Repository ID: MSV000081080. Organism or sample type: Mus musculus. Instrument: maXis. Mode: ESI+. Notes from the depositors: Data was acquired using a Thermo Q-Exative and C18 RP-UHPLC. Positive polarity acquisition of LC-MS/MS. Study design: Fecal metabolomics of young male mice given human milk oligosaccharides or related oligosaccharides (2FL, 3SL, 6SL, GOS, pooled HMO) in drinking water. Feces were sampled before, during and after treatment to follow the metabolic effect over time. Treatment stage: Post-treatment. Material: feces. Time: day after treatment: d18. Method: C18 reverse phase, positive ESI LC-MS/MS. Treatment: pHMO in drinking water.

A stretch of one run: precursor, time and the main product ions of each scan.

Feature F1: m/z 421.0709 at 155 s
strong (>30%): 186.020 230.012 248.022 266.035
medium (5-30%): 110.067 120.080 129.102 133.046 136.077 138.089 146.062 174.052 185.008 204.032 209.078 214.048 215.138 219.079 220.027 230.044 231.011 238.038 240.055 255.153 284.041 306.107 335.018 342.140

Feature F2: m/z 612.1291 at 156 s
strong (>30%): 248.020 266.033 284.041 421.069
medium (5-30%): 96.045 129.099 153.108 166.057 167.119 181.095 196.155 201.126 214.120 223.112 230.012 240.139 272.054 290.174 293.107 313.137 323.090 347.704 371.159 422.075 423.068 439.076 444.060 473.166

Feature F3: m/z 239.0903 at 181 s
strong (>30%): 91.053 111.043 218.008 239.089
medium (5-30%): 93.036 103.053 110.015 113.965 117.057 121.101 128.036 128.065 130.065 144.976 145.048 145.101 148.015 163.081 164.040 168.923 179.009 183.117 186.116 187.001 187.104 197.024 211.033 236.026

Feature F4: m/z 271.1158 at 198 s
strong (>30%): 271.114
medium (5-30%): 84.958 89.873 105.073 107.052 109.012 109.068 125.032 130.066 146.067 151.040 154.029 157.049 159.064 164.034 164.069 168.925 174.022 175.123 177.003 191.072 193.083 204.084 211.081 220.071 221.066 243.092 252.060

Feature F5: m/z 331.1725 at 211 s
strong (>30%): 259.151 331.172
medium (5-30%): 260.155 273.168
weak (<5%): 84.082 91.053 131.084 137.055 138.061 146.060 157.102 190.085 200.100 207.126 211.076 225.083 235.096 243.087 257.106 261.159 274.064

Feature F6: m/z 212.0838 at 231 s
strong (>30%): 107.048 148.076 186.023 187.007 204.032 205.018
medium (5-30%): 103.057 108.056 111.034 117.066 118.064 121.063 131.051 146.101 147.070 152.057 159.012 172.178 181.062 184.992 185.014 195.033 197.050 198.023 202.123 203.001 203.079 204.008

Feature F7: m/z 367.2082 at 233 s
strong (>30%): 367.206
medium (5-30%): 81.071 98.093 107.088 121.100 123.873 130.065 139.035 141.089 173.115 183.063 225.161 230.113 235.099 238.088 245.063 257.033 275.108 281.082 287.162 291.099 297.103 301.065 303.084 313.106 323.158 352.048 358.164

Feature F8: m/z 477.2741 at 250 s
strong (>30%): 405.252 477.273
medium (5-30%): 351.188 406.253
weak (<5%): 128.071 137.061 232.111 247.090 251.102 254.111 255.094 269.105 271.119 277.099 281.174 298.109 333.006 333.176 347.208 352.198 369.075 369.197 370.071 407.258 419.267 433.156 451.167 454.185

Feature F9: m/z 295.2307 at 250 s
strong (>30%): 164.071 206.118 211.078 211.128 212.134 225.143 269.130 271.146 283.144 285.164
medium (5-30%): 107.049 107.088 110.062 121.089 124.078 125.083 126.090 136.078 137.098 151.112 156.099 166.088 180.102 210.116 224.136 226.145 270.137 287.173

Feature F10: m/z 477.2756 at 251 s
strong (>30%): 405.254 477.278
medium (5-30%): 116.071 120.085 187.153 199.151 333.177 351.188 352.195 405.337 406.256 452.180 460.345 475.286
weak (<5%): 121.103 150.096 173.136 177.054 193.101 202.126 235.110 267.121 283.076 353.194 361.167 369.198 433.155 434.170

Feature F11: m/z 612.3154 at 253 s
strong (>30%): 612.313
medium (5-30%): 120.084 210.080 263.144 323.163
weak (<5%): 86.099 116.072 137.060 137.089 176.079 180.101 202.088 221.061 229.154 234.149 245.131 279.122 311.144 311.180 351.160 352.098 365.154 366.156 411.219 451.285 490.233 499.153 610.234

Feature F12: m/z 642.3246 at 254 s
strong (>30%): 642.322
weak (<5%): 120.083 155.090 159.092 181.049 197.133 203.078 233.087 233.171 296.190 297.148 298.173 326.115 341.195 354.103 365.131 371.146 398.213 399.222 411.252 433.159 436.194 439.262 472.251 516.230 547.391 565.400 597.236

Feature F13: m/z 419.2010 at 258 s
strong (>30%): 173.055 191.062 249.102 289.135 307.146 347.175 419.197
medium (5-30%): 107.049 131.083 137.060 180.107 187.074 189.045 190.063 205.082 209.069 217.091 231.092 233.084 235.127 247.086 273.166 287.119 290.131 295.148 321.190 345.194 417.219

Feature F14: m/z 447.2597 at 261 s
strong (>30%): 375.236 447.257
medium (5-30%): 376.238
weak (<5%): 88.021 105.069 107.084 120.081 124.075 147.044 155.102 157.101 159.116 175.081 175.114 177.055 223.134 251.130 254.065 275.206 293.208 351.181 363.209 377.242 395.294 445.253

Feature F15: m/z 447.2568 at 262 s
strong (>30%): 375.234 447.256
medium (5-30%): 376.238
weak (<5%): 136.060 145.098 177.056 191.058 191.103 255.213 317.190 325.155 333.174 351.189 369.187 377.240 411.287 445.256

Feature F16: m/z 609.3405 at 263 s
strong (>30%): 609.345
medium (5-30%): 81.046 159.042 173.116 177.053 180.102 181.110 184.072 206.124 216.137 256.135 294.132 299.141 303.169 317.158 398.202 409.206 466.225 487.325 492.213 527.322 535.353 537.324 589.260 590.267 600.311 607.213 607.269

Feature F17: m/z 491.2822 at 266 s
strong (>30%): 419.261 491.282
medium (5-30%): 351.182 369.197 420.265
weak (<5%): 130.086 145.101 173.094 173.132 200.145 205.090 212.165 245.115 247.080 303.168 319.164 333.175 334.177 352.182 361.220 362.224 379.252 387.218 408.255 421.269 465.254 475.320 489.317

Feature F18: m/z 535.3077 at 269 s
strong (>30%): 463.287 535.308
medium (5-30%): 464.293 465.291 533.380
weak (<5%): 116.067 131.076 137.060 145.096 147.046 148.010 159.118 178.060 180.102 199.147 199.184 233.163 238.161 245.096 264.131 335.185 344.229 351.182 405.248 444.185 463.360 516.212 533.334

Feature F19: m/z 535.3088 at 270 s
strong (>30%): 463.289 535.308
medium (5-30%): 464.290 533.377
weak (<5%): 120.080 137.061 142.938 147.119 158.100 165.056 177.054 201.053 206.113 209.125 313.128 321.106 369.208 412.248 419.097 447.234 455.308 465.284 515.381 532.198 532.320 533.204 533.306 533.347

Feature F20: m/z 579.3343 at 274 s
strong (>30%): 507.310 579.335
medium (5-30%): 508.315 509.320 577.308
weak (<5%): 91.057 110.075 116.068 116.089 156.077 161.059 167.111 180.101 181.049 187.106 242.086 263.100 323.124 323.212 335.211 381.128 429.254 443.183 495.292 548.296 549.215 562.305 577.346

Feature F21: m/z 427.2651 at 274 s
strong (>30%): 427.265
medium (5-30%): 107.048 107.084 117.067 120.080 135.081 137.060 145.101 151.111 155.087 162.053 170.106 172.122 173.062 173.132 177.054 187.146 207.130 211.145 225.162 235.142 255.207 307.094 335.236 353.245 354.251 371.262 425.249

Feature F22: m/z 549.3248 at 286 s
strong (>30%): 477.303 549.324
medium (5-30%): 478.305 547.355
weak (<5%): 109.061 116.070 151.068 159.116 175.113 177.054 183.096 184.073 189.163 233.126 295.235 355.261 369.200 373.248 430.311 455.315 469.261 479.312 511.215 529.310 529.350 531.366 534.318 534.345

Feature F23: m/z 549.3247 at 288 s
strong (>30%): 477.304 549.323
medium (5-30%): 478.304 547.355
weak (<5%): 125.099 143.081 147.079 147.115 177.058 177.091 184.073 203.107 204.139 233.155 263.143 273.124 282.031 305.039 310.231 357.273 367.098 369.131 396.157 411.285 453.309 479.314 493.212 495.735

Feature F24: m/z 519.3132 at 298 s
strong (>30%): 447.292 519.313
medium (5-30%): 215.118 448.295
weak (<5%): 197.123 200.143 227.155 328.201 389.251 449.298

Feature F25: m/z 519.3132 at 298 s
strong (>30%): 447.292 519.314
medium (5-30%): 448.296
weak (<5%): 197.129 199.084 215.117 227.155 328.201 449.298

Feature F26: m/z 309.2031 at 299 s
strong (>30%): 309.205
medium (5-30%): 93.068 95.086 119.083 131.045 133.102 143.084 148.116 159.118 166.079 178.076 181.094 191.117 193.081 197.133 199.103 201.071 206.106 224.124 225.122 226.098 226.119 228.118 235.134 251.101 255.187 273.015 293.106

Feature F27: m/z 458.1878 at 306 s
strong (>30%): 317.178 335.189 353.200
medium (5-30%): 111.080 149.096 156.136 185.132 214.109 274.144 318.185 336.194 337.191 351.177 354.200
weak (<5%): 113.076 119.085 128.106 151.109 187.145 191.134 229.197 251.064 253.194 269.220 296.137 299.231 395.300 456.306

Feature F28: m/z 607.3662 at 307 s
strong (>30%): 487.273 607.366
medium (5-30%): 451.250 469.263 470.262 488.278 489.281 535.346 536.341 549.365 567.229 568.224 585.236 586.246 587.238
weak (<5%): 137.131 149.097 166.087 277.217 293.190 335.190 351.168 390.194 397.182 413.266 438.302 465.251 479.206

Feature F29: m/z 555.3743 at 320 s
strong (>30%): 131.070 455.312 456.315
medium (5-30%): 84.081 103.075 132.072 162.052 166.089 171.123 187.148 194.116 247.168 263.197 275.074 277.089 314.257 316.193 398.316 419.275 439.308 454.303 457.316 458.288 473.328 474.326 553.242 553.299 553.358

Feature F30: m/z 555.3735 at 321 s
strong (>30%): 131.070 455.312
medium (5-30%): 103.075 117.091 120.082 142.940 155.105 166.085 185.165 211.145 266.148 277.087 277.213 302.101 303.144 335.187 351.176 352.181 358.279 377.246 395.246 456.314 473.316 474.333 475.291 511.339 513.344 537.255

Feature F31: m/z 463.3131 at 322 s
strong (>30%): 461.291 463.312
medium (5-30%): 95.087 105.081 121.063 121.101 125.028 137.099 147.117 155.071 161.139 165.021 191.106 202.118 216.108 261.179 267.174 283.229 295.171 297.142 301.204 307.164 307.226 337.216 355.263 379.121 397.209 460.283

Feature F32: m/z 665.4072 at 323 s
strong (>30%): 665.406
medium (5-30%): 471.277 489.288 551.240 569.242 587.251 593.385 594.388
weak (<5%): 162.055 177.056 190.167 220.148 255.137 279.230 292.102 317.140 341.155 345.152 355.262 357.281 415.327 436.252 440.210 490.279 552.231 568.227 593.462 662.418

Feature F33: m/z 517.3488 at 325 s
strong (>30%): 465.252 515.332 517.349
medium (5-30%): 413.234 429.233 431.245 447.242 448.242 449.254 466.257 467.266 499.343
weak (<5%): 161.134 229.157 279.220 280.186 297.164 396.229 411.218 430.238 450.259 468.269 469.290 493.245 497.296 500.350 501.356 514.315

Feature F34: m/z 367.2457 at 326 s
strong (>30%): 367.246
medium (5-30%): 167.088 197.133 334.308 349.315 365.268
weak (<5%): 99.989 109.102 121.098 123.080 143.084 153.064 164.143 172.113 184.938 208.066 229.050 233.133 247.170 254.043 275.019 283.148 286.080 293.039 293.172 307.123 315.107 351.332

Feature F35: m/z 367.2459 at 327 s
strong (>30%): 367.246
medium (5-30%): 95.085 107.084 119.085 163.159 177.126 185.038 287.137 337.132 348.301 365.230 365.266
weak (<5%): 88.075 105.034 109.066 117.073 126.091 147.057 147.119 169.088 173.048 178.092 193.159 220.092 250.274 288.284 297.902 349.668

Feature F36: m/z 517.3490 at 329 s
strong (>30%): 517.349
medium (5-30%): 392.118 393.121 431.246 449.255 465.248 467.268 501.350 515.336
weak (<5%): 109.064 133.105 149.097 174.059 228.050 352.249 353.137 355.176 359.137 413.238 414.238 429.232 432.250 433.258 447.246 448.238 466.261 499.341 514.321

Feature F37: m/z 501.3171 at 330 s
strong (>30%): 499.336 501.318
medium (5-30%): 81.069 99.078 107.049 109.099 157.101 163.113 179.102 225.106 236.022 273.117 308.159 336.140 348.171 353.195 363.119 379.249 397.252 401.273 408.318 415.269 433.278 433.781 477.258 478.277 479.215 481.283

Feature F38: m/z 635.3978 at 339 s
strong (>30%): 563.376 635.398
medium (5-30%): 564.378
weak (<5%): 246.037 325.237 333.204 501.295 565.383

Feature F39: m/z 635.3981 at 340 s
strong (>30%): 563.377 635.398
medium (5-30%): 564.378
weak (<5%): 246.037 337.234 447.289 505.328 565.383

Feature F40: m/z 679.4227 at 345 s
strong (>30%): 679.422
medium (5-30%): 144.106 333.199 337.233 621.411 622.427
weak (<5%): 102.057 120.079 135.114 244.132 256.170 258.133 260.199 305.195 329.137 355.213 365.227 367.245 368.213 371.215 372.197 397.240 429.225 447.249 465.257 484.293 527.272 624.907

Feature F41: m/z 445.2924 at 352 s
strong (>30%): 445.295
medium (5-30%): 107.083 109.100 121.100 133.099 145.103 147.116 149.097 151.076 153.097 159.119 160.118 171.112 173.129 185.132 191.107 199.152 214.163 216.099 238.112 251.196 255.215 269.181 282.183 355.263 411.227 429.233 443.284

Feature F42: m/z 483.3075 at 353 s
strong (>30%): 483.307
medium (5-30%): 282.025 333.238 335.191 353.196 460.201 465.292
weak (<5%): 133.098 147.117 150.101 151.072 209.116 228.050 251.155 261.189 285.217 336.193 337.186 342.306 354.203 355.266 363.261 399.249 435.242 445.293 466.303 478.212 481.292

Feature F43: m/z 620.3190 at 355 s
strong (>30%): 230.043 620.316
medium (5-30%): 231.045 413.265 414.264 431.276 540.006 541.012
weak (<5%): 175.114 213.164 232.048 240.191 250.853 267.067 267.948 281.036 285.240 308.148 335.223 371.963 415.973 455.991 475.990 477.990 478.054 538.454 539.260 618.428

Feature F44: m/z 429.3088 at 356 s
strong (>30%): 429.309
medium (5-30%): 107.085 109.102 133.100 145.102 151.073 157.100 161.131 173.136 183.116 199.148 209.136 211.154 215.180 243.133 251.090 252.188 253.191 270.198 271.203 319.204 325.660 331.252 377.174 385.234 411.319 413.306 427.296

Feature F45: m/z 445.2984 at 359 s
strong (>30%): 445.300
medium (5-30%): 135.078 153.099 174.127 191.108 201.099 306.280 427.302
weak (<5%): 95.081 104.998 107.084 119.085 145.067 147.114 151.077 161.095 164.110 175.110 176.156 192.115 201.162 222.126 228.115 235.108 242.157 337.212 361.161 409.309

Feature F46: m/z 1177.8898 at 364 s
strong (>30%): 357.279
medium (5-30%): 339.267 358.282 375.289 785.592 786.595
weak (<5%): 359.283 376.291 767.582

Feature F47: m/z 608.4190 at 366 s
strong (>30%): 357.279 358.280 431.245 447.242 449.255
medium (5-30%): 147.118 149.135 173.128 175.151 215.183 221.155 229.193 247.166 275.199 337.246 339.267 411.265 411.766 413.238 414.235 429.231 432.255 448.251 450.257 465.252 466.250 467.268 468.266

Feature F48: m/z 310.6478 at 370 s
strong (>30%): 105.069 123.044 184.007 186.022 202.018 220.027 230.011 248.022 266.033
medium (5-30%): 93.069 109.101 119.087 133.100 137.055 144.058 157.103 160.003 197.132 199.149 204.038 213.166 231.019 238.040 240.055 241.196 249.184 254.194 259.170

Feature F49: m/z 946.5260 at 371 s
strong (>30%): 229.156 263.137 287.175 315.168 316.173 384.227 410.242 412.222 428.254 438.237 462.239 525.303 541.335 569.336 577.300 716.403 717.407 831.467
medium (5-30%): 116.070 299.136 429.259 456.248 463.240 497.314 578.309 603.316 718.381 719.383

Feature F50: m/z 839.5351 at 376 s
strong (>30%): 839.532
weak (<5%): 97.066 120.081 241.208 251.126 293.214 351.196 357.325 390.255 400.191 412.194 413.311 417.714 429.204 445.294 446.164 446.299 449.146 450.312 459.238 467.305 527.069 688.133 702.371 709.387 718.241 823.414 837.505

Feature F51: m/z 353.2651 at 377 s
strong (>30%): 107.085 133.097 353.264
medium (5-30%): 91.055 93.069 119.086 125.097 130.041 135.112 141.060 145.104 147.117 154.047 161.134 169.096 171.112 191.034 191.141 195.070 195.144 201.162 210.132 223.068 257.150 283.212 297.006 333.139 351.253
